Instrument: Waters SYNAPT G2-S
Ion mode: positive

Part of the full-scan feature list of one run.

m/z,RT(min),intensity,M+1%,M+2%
368.4249,0.40,1.4e3,-,-
185.1393,0.40,1.4e3,-,-
325.2729,0.40,1.4e3,-,-
310.3096,0.40,1.3e3,-,-
409.1823,0.40,1.3e3,-,-
173.1322,0.40,1.2e3,-,-
370.2686,0.40,1.2e3,-,-
360.3233,0.40,1.2e3,-,-
131.0853,0.40,1.1e3,-,-
625.4635,0.41,1.1e4,40,16
669.4897,0.41,1.0e4,52,15
713.5157,0.41,7.7e3,53,-
299.2937,0.41,5.6e3,-,-
757.5416,0.41,5.4e3,69,-
581.4371,0.41,5.4e3,43,-
801.5677,0.41,3.3e3,73,-
685.4660,0.41,3.0e3,-,-
773.5152,0.41,2.7e3,71,-
495.2647,0.41,2.5e3,48,-
635.3809,0.41,2.4e3,-,-
351.2028,0.41,2.4e3,-,-
371.7162,0.41,2.3e3,-,-
845.5938,0.41,2.3e3,-,-
372.2175,0.41,1.9e3,-,-
395.3660,0.41,1.7e3,-,-
265.2523,0.41,1.6e3,-,-
657.3645,0.41,1.5e3,-,-
640.5853,0.41,1.3e3,-,-
889.6220,0.41,1.2e3,-,-
256.2632,0.41,1.1e3,-,-
663.4520,0.43,3.6e4,46,17
607.3896,0.43,8.2e3,-,-
551.3273,0.43,3.2e3,42,-
397.3816,0.43,2.7e3,-,-
392.1562,0.43,1.3e3,-,-
861.5682,0.43,1.1e3,-,-
685.4342,0.45,1.0e4,44,15
406.1713,0.45,1.3e3,-,-
701.4075,0.47,1.1e4,49,21
955.5689,0.47,1.3e3,-,-
647.4566,0.47,1.1e3,-,-
638.4852,0.47,6.8e2,-,-
615.4993,0.48,1.6e3,45,-
181.1449,0.48,1.5e3,-,-
188.0923,0.48,9.0e2,-,-
758.5420,0.48,8.8e2,-,-
167.0930,0.48,8.1e2,-,-
503.1480,0.48,7.5e2,-,-
240.8851,0.52,8.2e2,-,-
653.4557,0.54,1.6e3,61,-
398.3838,0.54,4.8e2,-,-
549.4871,0.54,4.0e2,-,-
538.3966,0.54,3.9e2,-,-
435.1984,0.54,3.9e2,-,-
637.4803,0.55,1.7e3,-,-
552.5049,0.55,6.2e2,-,-
753.5920,0.55,5.8e2,-,-
224.9102,0.55,4.2e2,-,-
495.4396,0.55,3.9e2,-,-
195.1410,0.57,4.4e2,-,-
442.3007,0.59,7.4e2,-,-
300.8732,0.59,4.3e2,-,-
121.1012,0.59,4.2e2,-,-
115.9640,0.59,3.9e2,-,-
370.3546,0.59,3.5e2,-,-
577.5185,0.59,3.4e2,-,-
95.9529,0.60,4.5e2,-,-
267.9509,0.60,3.8e2,-,-
192.0380,0.60,3.8e2,-,-
196.1194,0.62,5.4e2,-,-
451.1719,0.62,4.6e2,-,-
597.0813,0.62,4.3e2,-,-
818.3569,0.62,4.1e2,-,-
391.2825,0.62,4.1e2,-,-
138.9506,0.62,3.6e2,-,-
169.0883,0.64,5.0e2,-,-
817.6646,0.64,4.5e2,-,-
173.9301,0.64,4.4e2,-,-
302.0775,0.64,4.1e2,-,-
218.9284,0.67,5.6e2,-,-
293.2076,0.67,3.8e2,-,-
125.9643,0.67,3.5e2,-,-
80.9461,0.67,3.4e2,-,-
429.0892,0.67,3.3e2,-,-
233.1511,0.69,6.0e2,-,-
169.1080,0.69,5.0e2,-,-
301.1395,0.69,4.5e2,-,-
524.4737,0.69,3.4e2,-,-
457.2871,0.71,5.1e2,-,-
307.8601,0.71,4.9e2,-,-
722.5544,0.71,4.2e2,-,-
122.9870,0.72,6.0e2,-,-
271.0948,0.72,4.6e2,-,-
201.1137,0.72,3.4e2,-,-
193.1060,0.74,4.8e2,-,-
180.1491,0.74,4.3e2,-,-
455.3367,0.74,3.4e2,-,-
96.0560,0.76,5.1e2,-,-
459.2816,0.76,4.7e2,-,-
311.2942,0.76,4.1e2,-,-
234.1324,0.76,3.2e2,-,-
209.1542,0.78,4.5e2,-,-
83.0860,0.78,4.2e2,-,-
98.0967,0.78,3.6e2,-,-
251.1625,0.78,3.6e2,-,-
259.9620,0.79,6.0e2,-,-
221.1521,0.79,5.1e2,-,-
427.3037,0.79,4.6e2,-,-
204.8889,0.79,4.5e2,-,-
124.9554,0.85,4.1e2,-,-
118.9199,0.86,3.3e2,-,-
453.3543,0.86,3.3e2,-,-
